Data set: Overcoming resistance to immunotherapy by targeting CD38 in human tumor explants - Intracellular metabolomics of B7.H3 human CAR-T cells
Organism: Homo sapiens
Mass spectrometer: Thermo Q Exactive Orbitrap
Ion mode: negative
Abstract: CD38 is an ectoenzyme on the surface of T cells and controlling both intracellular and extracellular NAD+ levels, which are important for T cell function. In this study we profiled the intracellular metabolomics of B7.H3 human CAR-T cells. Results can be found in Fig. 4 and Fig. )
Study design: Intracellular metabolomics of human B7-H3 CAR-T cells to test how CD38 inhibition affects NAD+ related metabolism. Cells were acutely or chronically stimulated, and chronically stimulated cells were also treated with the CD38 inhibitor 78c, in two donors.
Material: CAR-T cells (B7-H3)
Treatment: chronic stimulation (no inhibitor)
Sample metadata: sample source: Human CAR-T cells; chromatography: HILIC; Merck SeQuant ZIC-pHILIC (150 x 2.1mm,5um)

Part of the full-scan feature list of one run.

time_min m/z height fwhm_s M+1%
11.78 221.030 2.3e5 12 -
11.78 154.998 2.2e5 15 -
11.78 122.967 1.8e5 39 -
11.78 372.970 1.8e5 15 -
11.78 315.035 1.6e5 26 -
11.78 259.045 1.5e5 34 -
11.80 194.905 8.7e5 14 -
11.80 173.957 4.3e5 38 -
11.80 272.882 4.3e5 7 -
11.80 116.928 2.2e5 15 -
11.80 194.939 1.9e5 31 -
11.80 310.901 1.9e5 16 -
11.80 292.891 1.9e5 15 -
11.80 381.078 1.5e5 16 -
11.82 305.051 1.3e6 8 15
11.82 362.084 1.0e6 14 15
11.82 157.014 7.3e5 11 -
11.82 468.958 6.1e5 7 22
11.82 269.013 5.8e5 9 -
11.82 187.024 5.7e5 13 -
11.82 113.024 5.1e5 13 -
11.82 85.029 4.2e5 14 -
11.82 477.068 3.6e5 13 29
11.82 175.024 3.3e5 12 -
11.82 231.014 2.9e5 14 -
11.82 251.003 2.8e5 8 -
11.82 279.035 2.2e5 13 -
11.82 416.977 2.1e5 11 -
11.82 267.035 1.9e5 16 -
11.82 467.961 1.8e5 7 -
11.82 232.993 1.7e5 7 -
11.82 380.905 1.7e5 31 -
11.84 340.930 4.3e5 8 -
11.84 204.014 3.7e5 14 -
11.84 319.030 2.8e5 13 -
11.84 235.026 2.4e5 12 -
11.84 201.051 2.4e5 18 -
11.84 494.954 1.8e5 8 -
11.86 126.019 2.2e5 15 -
11.86 188.020 1.5e5 11 -
11.88 229.082 2.0e5 11 -
11.88 301.067 1.9e5 12 -
11.88 232.009 1.7e5 27 -
11.88 370.898 1.5e5 5 -
11.90 345.057 8.2e5 11 14
11.90 174.004 3.0e5 13 -
11.90 277.017 2.1e5 11 -
11.92 321.007 4.5e5 12 -
11.92 432.984 2.5e5 8 -
11.92 393.922 2.2e5 16 -
11.92 247.006 2.0e5 9 -
11.92 410.985 1.8e5 6 -
11.92 259.006 1.6e5 5 -
11.92 102.019 1.5e5 9 -
11.94 95.980 1.2e6 21 -
11.94 306.014 1.1e6 9 -
11.94 314.945 1.1e6 15 14
11.94 308.072 9.8e5 11 24
11.94 88.985 7.4e5 9 -
11.94 197.957 5.7e5 27 -
11.94 233.010 5.3e5 9 -
11.94 91.022 5.2e5 306 -
11.94 303.999 4.6e5 7 -
11.94 263.021 4.4e5 12 -
11.94 611.146 3.3e5 12 41
11.94 639.135 3.3e5 11 -
11.94 199.953 2.9e5 21 -
11.94 614.149 2.9e5 13 31
11.94 88.983 2.7e5 6 -
11.94 361.021 2.2e5 9 -
11.94 400.983 2.0e5 8 -
11.94 397.983 1.9e5 7 -
11.94 251.961 1.8e5 18 -
11.94 312.929 1.8e5 14 -
11.94 300.075 1.5e5 13 -
11.94 245.010 1.5e5 9 -
11.96 192.961 1.3e6 14 -
11.96 138.987 1.2e6 14 -
11.96 211.971 9.6e5 19 -
11.96 96.977 8.1e5 39 -
11.96 88.990 8.0e5 11 -
11.96 128.968 7.5e5 11 -
11.96 88.984 7.2e5 5 -
11.96 114.984 5.3e5 14 -
11.96 289.000 3.3e5 13 -
11.96 120.976 3.2e5 19 -
11.96 446.900 3.1e5 19 -
11.96 398.967 2.8e5 18 -
11.96 277.000 2.2e5 11 -
11.96 186.969 2.1e5 8 -
11.96 320.006 2.0e5 6 -
11.96 158.009 1.9e5 11 -
11.96 150.951 1.7e5 9 -
11.98 90.992 1.3e6 8 -
11.98 264.946 1.2e6 8 -
11.98 281.960 1.2e6 8 -
11.98 300.913 1.1e6 8 -
11.98 226.931 9.5e5 8 -
11.98 221.938 9.5e5 11 -
11.98 203.983 5.3e5 8 -
